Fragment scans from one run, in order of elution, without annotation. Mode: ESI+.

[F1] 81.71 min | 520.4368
m/z|Abund
252.227|21
264.325|26
284.077|28
353.278|23
371.302|62
389.065|26
435.378|44
442.488|22
443.435|23
460.489|115
461.451|92
462.436|39
484.496|54
485.462|53
486.525|41
501.880|66
502.522|381
503.413|999
504.114|44
511.867|25

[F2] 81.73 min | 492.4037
m/z|Abund
153.096|74
325.325|112
343.173|92
361.352|98
394.469|112
405.336|84
407.154|82
415.303|74
416.308|78
418.222|107
430.330|83
432.313|409
433.251|334
434.325|289
435.395|77
447.457|999
452.473|110
457.474|204
461.488|75
475.405|510
483.166|95
483.982|301

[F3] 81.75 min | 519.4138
m/z|Abund
255.167|73
281.114|114
327.384|41
357.283|39
371.406|35
387.310|78
425.441|36
431.415|85
445.447|80
457.333|41
458.723|53
459.449|178
461.484|154
463.352|43
473.726|52
475.430|50
476.201|42
483.434|90
484.292|68
501.460|999
502.401|250
503.215|183

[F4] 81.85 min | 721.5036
m/z|Abund
95.127|42
106.904|60
109.101|57
120.882|40
123.041|78
134.039|35
163.796|45
183.116|48
184.073|999
185.077|112
191.244|45
220.948|51
275.171|51
374.789|40
435.218|49
480.271|46
629.016|40

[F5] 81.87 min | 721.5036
m/z|Abund
184.188|172
437.344|91
521.258|87
547.591|104
580.634|106
587.628|86
595.625|221
603.665|87
634.738|98
647.511|252
660.939|125
661.659|310
662.775|241
663.769|181
675.966|106
677.646|110
685.742|131
686.679|124
692.485|119
702.690|380
703.717|999
704.667|504

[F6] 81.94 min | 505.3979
m/z|Abund
221.173|46
281.117|75
282.154|60
283.173|122
335.253|49
345.329|46
357.294|49
375.318|46
377.408|46
393.416|53
417.323|120
420.462|83
429.478|54
431.351|79
444.001|59
445.387|128
461.470|83
469.430|100
487.482|999
488.313|204
497.170|242
500.151|45

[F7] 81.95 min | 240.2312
m/z|Abund
86.108|39
100.073|340
141.111|70
142.067|25
143.139|23
156.197|26
164.170|113
169.108|25
180.106|171
181.129|999
182.119|42
194.215|27
198.165|23
207.201|21
208.155|22
222.177|212
223.161|121

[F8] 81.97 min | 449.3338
m/z|Abund
85.091|192
99.130|139
100.017|72
141.099|515
142.113|310
149.007|64
289.293|242
290.281|626
291.212|598
307.332|74
308.293|165
309.322|267
361.299|188
389.334|175
393.398|73
403.451|84
405.367|53
407.423|52
413.470|168
431.388|999
432.344|234
433.109|127

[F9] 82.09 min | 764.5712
m/z|Abund
464.552|79
476.327|87
509.566|97
578.423|79
623.722|398
676.624|97
679.620|201
690.605|95
704.276|128
704.886|164
706.774|260
718.849|198
719.918|94
720.730|87
727.901|79
728.805|94
729.798|156
733.696|97
745.860|162
746.792|999
747.735|568
748.483|119

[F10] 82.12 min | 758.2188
m/z|Abund
125.000|49
149.044|365
167.055|120
184.073|999
221.083|159
225.042|151
239.094|105
281.050|242
283.263|24
285.009|118
299.061|460
324.986|34
326.965|31
341.016|115
344.975|177
355.069|95
359.027|288
400.986|20
415.035|76

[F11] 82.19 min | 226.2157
m/z|Abund
100.084|280
122.045|39
123.038|61
138.099|21
141.109|280
141.946|35
150.169|195
155.138|61
165.125|24
166.072|943
167.161|999
169.214|49
180.205|62
183.113|21
184.077|80
198.199|40
208.173|293
209.177|148
209.794|30

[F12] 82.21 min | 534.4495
m/z|Abund
296.350|86
385.394|46
414.304|48
446.422|41
447.485|93
449.214|102
461.434|92
472.436|44
473.880|108
474.842|211
475.930|58
477.351|109
481.485|74
490.317|117
498.595|73
499.591|104
502.201|57
515.576|52
516.556|999
517.571|441
525.248|56
526.413|61

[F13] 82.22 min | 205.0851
m/z|Abund
101.921|102
105.111|123
107.085|167
109.101|192
112.098|111
121.100|287
123.117|129
124.015|112
135.116|367
142.884|131
149.132|398
159.116|325
163.111|259
163.147|140
177.128|199
187.075|269
187.111|294
205.086|999

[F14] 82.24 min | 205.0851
m/z|Abund
109.132|23
116.905|75
118.125|170
144.089|55
147.181|229
149.149|719
161.164|148
164.118|461
175.149|78
187.168|999
187.970|502

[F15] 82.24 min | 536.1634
m/z|Abund
147.065|21
149.045|395
167.055|128
221.084|90
223.063|91
239.094|58
281.051|572
297.082|27
299.061|999
320.919|36
326.965|25
341.017|80
344.975|125
359.028|149
415.036|546
417.856|92
451.862|24
476.869|211
503.106|87

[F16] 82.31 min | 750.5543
m/z|Abund
364.383|409
387.147|196
390.370|226
432.311|71
620.727|64
626.717|118
634.322|73
652.965|79
663.680|100
676.825|91
688.802|66
689.944|90
690.630|345
691.666|73
692.604|86
697.753|68
706.930|90
707.644|83
714.574|85
715.807|173
732.680|999
733.693|370

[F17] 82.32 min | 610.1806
m/z|Abund
149.044|166
167.055|39
221.084|259
225.042|27
239.094|171
266.999|30
281.050|128
285.009|282
296.330|68
297.334|87
299.061|217
344.976|47
352.392|55
353.396|79
355.069|999
400.984|106
415.035|106
418.995|63
489.055|29
591.661|114
592.663|27

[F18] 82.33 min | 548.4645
m/z|Abund
95.085|407
106.901|558
109.101|478
130.925|361
133.086|999
188.045|464
291.187|402
318.756|415
514.921|586

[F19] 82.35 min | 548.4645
m/z|Abund
221.223|52
305.278|72
306.253|81
329.334|50
405.408|56
447.685|59
459.167|46
466.428|48
471.542|118
474.662|86
475.487|681
484.536|52
486.299|58
487.578|61
489.523|175
490.467|106
513.484|131
518.688|64
530.580|742
531.480|999
532.218|71
539.689|76

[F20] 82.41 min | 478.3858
m/z|Abund
98.974|38
109.100|54
185.081|40
205.927|38
244.035|39
263.900|46
285.200|37
304.903|148
319.266|34
322.914|296
328.998|47
340.404|46
360.837|332
392.839|35
419.851|999
425.420|35
437.860|45

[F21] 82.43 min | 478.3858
m/z|Abund
270.175|50
335.234|61
366.311|71
371.249|56
374.243|60
391.378|170
393.374|66
404.405|62
415.303|61
417.724|192
418.476|195
433.430|142
434.517|72
436.732|101
442.468|56
443.262|199
446.679|67
450.553|61
460.459|999
461.409|684
462.338|109
469.297|164

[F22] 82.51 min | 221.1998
m/z|Abund
118.145|261
119.037|28
123.135|85
125.105|37
132.098|25
146.088|38
152.042|50
161.127|309
162.025|153
163.124|293
164.164|130
165.059|159
177.156|51
179.169|355
180.067|113
182.967|31
193.163|65
203.227|999
204.224|50

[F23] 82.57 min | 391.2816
m/z|Abund
113.066|303
149.012|905
167.021|182
261.143|177
279.138|999
373.402|55

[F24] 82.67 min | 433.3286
m/z|Abund
98.984|999
149.023|41
208.953|104
210.949|161

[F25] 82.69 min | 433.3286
m/z|Abund
85.080|101
99.111|58
127.138|218
141.085|281
149.078|88
208.972|63
210.966|92
275.213|320
289.114|430
293.239|72
307.305|71
318.963|126
320.938|999
322.057|42
322.954|614
345.150|82
347.206|28
373.370|48
375.331|51
389.404|28
415.354|229
416.284|238

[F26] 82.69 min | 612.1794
m/z|Abund
149.044|224
167.055|61
221.083|273
222.084|85
223.080|109
239.094|189
240.094|50
241.091|75
281.050|121
283.048|85
285.009|222
286.009|103
287.006|194
299.061|185
300.062|78
301.058|131
355.069|651
356.069|374
357.066|999
402.982|139
417.033|129
420.991|85

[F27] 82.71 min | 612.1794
m/z|Abund
221.160|50
223.165|35
267.019|24
281.227|27
282.150|20
283.135|51
355.151|496
356.123|339
357.104|999
371.262|24
373.214|44
551.368|20
552.461|22
579.336|102
593.692|53
594.611|74
595.443|96

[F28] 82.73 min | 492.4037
m/z|Abund
343.311|117
349.282|65
391.447|70
405.271|70
407.300|93
408.289|95
415.425|65
429.263|87
431.387|65
432.281|393
433.310|258
434.485|192
435.333|75
447.424|679
448.232|88
450.685|61
456.408|221
457.436|114
474.438|999
475.464|564
476.335|65
484.385|125

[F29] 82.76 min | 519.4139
m/z|Abund
253.257|78
281.108|159
287.190|58
313.238|52
327.305|71
403.378|81
409.492|63
431.495|72
443.426|89
445.428|218
457.663|183
459.286|298
460.218|57
461.449|253
463.556|49
475.555|74
477.220|94
483.537|162
500.836|121
501.540|999
502.476|378
503.270|165

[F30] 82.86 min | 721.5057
m/z|Abund
184.072|244
371.336|75
427.314|67
476.675|73
477.812|93
488.909|69
521.469|64
535.601|84
595.502|440
609.360|86
634.538|84
637.440|68
661.014|154
661.682|430
662.352|84
663.711|91
685.612|111
686.737|95
702.898|384
703.750|999
704.650|345
705.263|85

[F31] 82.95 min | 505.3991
m/z|Abund
125.137|33
281.152|58
282.207|39
283.181|101
321.299|40
355.242|33
373.314|36
401.405|51
405.482|38
416.311|41
417.386|122
427.481|43
429.514|43
431.300|64
445.367|220
447.253|115
459.456|52
461.444|46
463.422|51
487.473|999
488.461|299
496.966|111

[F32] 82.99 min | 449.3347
m/z|Abund
141.119|515
143.171|126
151.133|57
289.187|340
290.160|635
291.248|599
299.292|55
305.290|54
308.377|155
309.309|187
310.901|56
347.301|70
361.307|161
389.362|232
391.368|289
403.376|48
405.488|76
413.328|125
417.472|50
431.524|999
432.401|233
433.232|193

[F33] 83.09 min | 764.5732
m/z|Abund
283.191|107
505.458|76
615.066|70
619.336|77
623.659|263
630.551|72
632.279|110
640.859|133
675.605|77
676.942|109
678.932|115
679.571|147
690.566|101
694.254|119
700.830|112
704.638|222
706.574|155
729.193|73
729.805|100
746.658|999
747.774|445
748.774|73

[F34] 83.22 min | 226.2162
m/z|Abund
86.120|293
123.149|100
141.160|284
150.126|214
155.172|51
166.106|781
167.140|999
168.029|59
180.199|66
184.192|63
185.225|22
208.262|232
209.204|142
210.115|24

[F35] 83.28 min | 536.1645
m/z|Abund
149.044|417
167.055|132
221.083|94
223.063|96
225.042|21
239.094|59
281.050|576
297.081|27
299.061|999
320.918|39
326.964|26
341.017|85
344.975|127
355.068|22
358.843|26
359.027|165
415.035|553
417.856|105
434.857|21
451.861|30
476.868|244
503.106|98

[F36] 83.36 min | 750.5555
m/z|Abund
253.147|67
364.436|239
387.018|130
390.357|199
392.341|97
466.340|79
477.333|66
626.733|87
634.484|79
663.724|115
665.591|160
668.666|81
674.597|73
690.118|115
690.822|239
692.636|203
707.607|127
712.697|82
715.727|93
732.192|160
732.844|999
733.827|211

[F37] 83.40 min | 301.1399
m/z|Abund
112.121|76
119.041|59
157.001|76
161.166|111
175.060|97
176.136|123
177.085|80
201.230|84
225.030|85
227.213|66
229.067|147
240.261|776
241.210|320
242.065|206
243.139|139
250.910|74
255.296|321
258.046|87
263.873|88
282.268|98
283.239|999
284.306|245

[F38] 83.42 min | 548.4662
m/z|Abund
361.313|128
362.324|144
380.281|65
461.453|68
463.368|73
470.667|65
471.365|206
475.568|981
485.567|65
488.445|262
489.466|162
490.393|128
491.455|156
505.502|105
512.680|187
513.466|92
515.196|73
529.900|119
530.520|999
531.448|975
532.172|108
539.957|73

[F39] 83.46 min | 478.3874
m/z|Abund
130.019|23
167.993|45
263.902|79
281.911|47
288.864|22
292.687|25
304.903|135
322.914|329
360.837|372
371.834|25
380.293|23
403.047|25
418.857|50
419.851|999
437.864|37
473.695|28

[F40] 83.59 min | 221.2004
m/z|Abund
109.110|53
118.138|265
121.058|109
123.070|64
124.110|41
125.130|62
137.135|124
147.052|34
150.022|35
151.105|34
161.096|181
163.165|105
175.125|83
175.965|59
177.054|33
179.219|52
180.019|47
183.023|33
185.177|166
193.241|171
203.183|999
204.130|122

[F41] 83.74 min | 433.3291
m/z|Abund
98.984|999
149.022|39
208.952|250
210.949|296
212.946|35
320.919|65
322.915|43
433.323|49

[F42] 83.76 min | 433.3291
m/z|Abund
99.110|79
127.060|247
141.115|306
148.968|150
154.184|38
209.023|65
211.066|97
275.133|609
285.151|46
289.207|620
293.205|159
307.220|144
318.984|113
320.946|999
321.878|60
322.956|651
324.034|43
343.103|49
345.282|78
375.322|71
415.415|383
416.309|304

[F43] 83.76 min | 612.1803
m/z|Abund
149.044|294
167.055|88
221.083|322
222.085|69
223.080|116
239.094|201
240.094|57
241.091|87
281.050|122
283.048|101
285.009|305
286.009|136
287.006|263
299.061|195
300.060|96
301.058|185
355.069|676
356.069|394
357.066|999
402.981|164
417.032|131
420.991|116

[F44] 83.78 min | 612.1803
m/z|Abund
221.088|31
267.094|25
281.054|45
283.101|48
355.099|607
356.147|399
357.108|999
357.941|37
371.178|31
372.263|23
373.145|87
491.193|20
579.226|83
593.786|45
594.676|72
595.434|85

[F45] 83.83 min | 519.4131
m/z|Abund
281.176|155
295.283|57
335.394|47
362.447|42
387.415|58
402.211|45
403.281|49
413.435|54
431.344|87
443.310|91
445.416|108
459.378|223
460.275|68
461.393|266
475.382|60
477.220|48
483.503|81
484.328|82
491.590|42
501.529|999
502.481|229
503.195|160

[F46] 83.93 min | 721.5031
m/z|Abund
184.140|103
490.455|93
533.581|121
573.682|96
595.464|235
596.734|96
623.663|173
633.636|134
636.427|105
639.549|86
643.714|84
647.700|104
661.537|609
662.633|195
663.567|176
677.860|151
679.320|90
685.564|183
702.929|436
703.778|999
704.636|356
713.224|87

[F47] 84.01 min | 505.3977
m/z|Abund
281.073|90
283.080|157
343.081|42
349.111|35
355.290|56
417.151|172
420.164|49
420.984|39
428.410|69
429.347|88
445.355|292
447.404|139
459.390|75
460.478|44
463.528|76
469.402|122
473.253|35
487.413|999
488.295|220
489.245|51
496.203|52
497.123|133

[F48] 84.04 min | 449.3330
m/z|Abund
141.110|510
142.141|244
289.286|260
290.262|733
291.312|469
307.292|96
308.296|211
309.376|255
353.338|58
361.378|80
375.406|88
387.699|54
389.343|323
390.306|71
391.361|144
392.305|52
403.475|50
405.422|66
410.970|49
431.421|999
432.428|217
433.314|167

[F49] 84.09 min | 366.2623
m/z|Abund
166.796|49
179.143|41
183.219|44
194.100|93
210.226|96
226.179|42
236.212|70
239.257|83
248.279|57
267.264|70
278.251|83
303.205|58
306.313|395
308.228|170
309.222|79
321.321|49
322.234|64
323.144|65
330.322|136
331.368|102
348.353|999
349.343|579

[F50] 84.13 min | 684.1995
m/z|Abund
132.138|145
149.044|250
167.055|91
221.083|290
223.063|59
225.042|314
239.094|195
266.998|30
281.050|100
285.009|232
295.103|24
299.061|178
341.017|493
344.971|21
355.069|515
359.027|999
400.983|86
415.036|23
418.994|58
429.087|251
475.002|51
552.606|738

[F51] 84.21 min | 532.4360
m/z|Abund
273.138|79
274.286|67
285.209|69
345.342|59
346.314|185
357.225|65
403.416|66
437.291|55
447.256|62
447.990|50
458.466|56
470.452|64
471.513|55
472.450|155
473.421|186
474.476|126
497.396|155
502.702|44
504.978|42
514.534|999
515.484|632
523.934|112

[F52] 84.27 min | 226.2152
m/z|Abund
86.103|292
100.116|280
122.126|43
141.087|174
150.116|208
151.033|21
166.115|887
167.149|999
180.196|39
209.254|129

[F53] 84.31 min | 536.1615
m/z|Abund
147.065|22
149.044|414
167.055|123
221.083|91
223.063|93
239.094|60
281.050|571
297.081|27
299.061|999
320.919|41
326.964|28
341.017|80
344.975|125
355.068|23
359.027|143
415.035|558
417.856|96
451.862|29
476.869|229
503.105|94

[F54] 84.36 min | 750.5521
m/z|Abund
386.892|86
390.413|272
494.342|63
504.573|70
518.183|154
609.541|76
626.739|136
663.717|109
664.814|64
674.732|82
676.626|96
687.973|149
690.614|253
692.475|156
706.682|114
714.728|107
715.758|92
722.293|77
728.942|78
732.643|999
733.284|132
733.947|171

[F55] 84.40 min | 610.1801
m/z|Abund
149.044|157
167.055|53
221.083|243
225.042|24
239.094|158
266.998|32
281.050|117
285.009|278
296.330|59
297.333|62
299.061|232
344.975|52
352.392|41
353.396|68
355.069|999
400.983|98
415.035|96
418.994|83
591.661|100

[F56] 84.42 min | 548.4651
m/z|Abund
97.101|615
102.984|671
106.898|446
107.012|513
109.102|958
111.105|597
120.995|999
133.085|719
305.138|949
379.894|535

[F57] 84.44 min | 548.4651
m/z|Abund
379.370|91
380.457|63
446.432|87
461.467|77
463.329|97
471.333|121
475.474|870
482.728|54
487.800|74
488.473|218
489.374|75
490.408|101
491.298|61
502.682|75
505.447|103
512.607|57
513.541|53
530.427|999
531.387|979
532.001|102
539.016|57
539.981|54

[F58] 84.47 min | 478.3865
m/z|Abund
102.127|28
160.148|28
263.901|45
273.333|26
274.036|24
281.911|52
295.336|26
304.903|164
322.914|350
360.838|366
404.190|34
419.851|999

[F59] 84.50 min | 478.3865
m/z|Abund
285.097|38
310.288|40
323.319|84
348.352|35
349.316|45
357.288|38
361.188|78
389.027|35
393.226|56
394.199|42
404.459|53
405.385|48
418.244|189
419.244|187
420.185|106
421.319|77
434.396|42
436.338|62
442.485|103
443.455|125
460.460|999
461.407|473

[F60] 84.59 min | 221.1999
m/z|Abund
118.147|131
121.134|56
124.154|39
125.030|29
137.120|79
147.036|106
159.150|47
162.038|112
163.175|196
165.123|108
174.214|30
179.229|213
180.025|79
184.995|62
191.840|33
203.168|999
204.020|33

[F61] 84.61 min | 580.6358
m/z|Abund
268.277|88
312.314|91
324.392|110
352.436|48
520.541|68
522.372|55
562.683|999
563.645|821

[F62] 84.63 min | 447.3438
m/z|Abund
85.102|112
141.062|534
149.007|42
289.124|999
307.185|281
429.432|26
431.170|65

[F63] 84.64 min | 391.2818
m/z|Abund
71.094|95
113.101|285
149.034|867
167.027|211
261.162|167
279.172|999

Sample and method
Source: Homo sapiens
Acquired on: LTQ Orbitrap Velos
Time: 48 h
Method: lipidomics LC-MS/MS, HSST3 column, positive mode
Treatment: icMERS-CoV infection
Material: primary lung fibroblasts
Data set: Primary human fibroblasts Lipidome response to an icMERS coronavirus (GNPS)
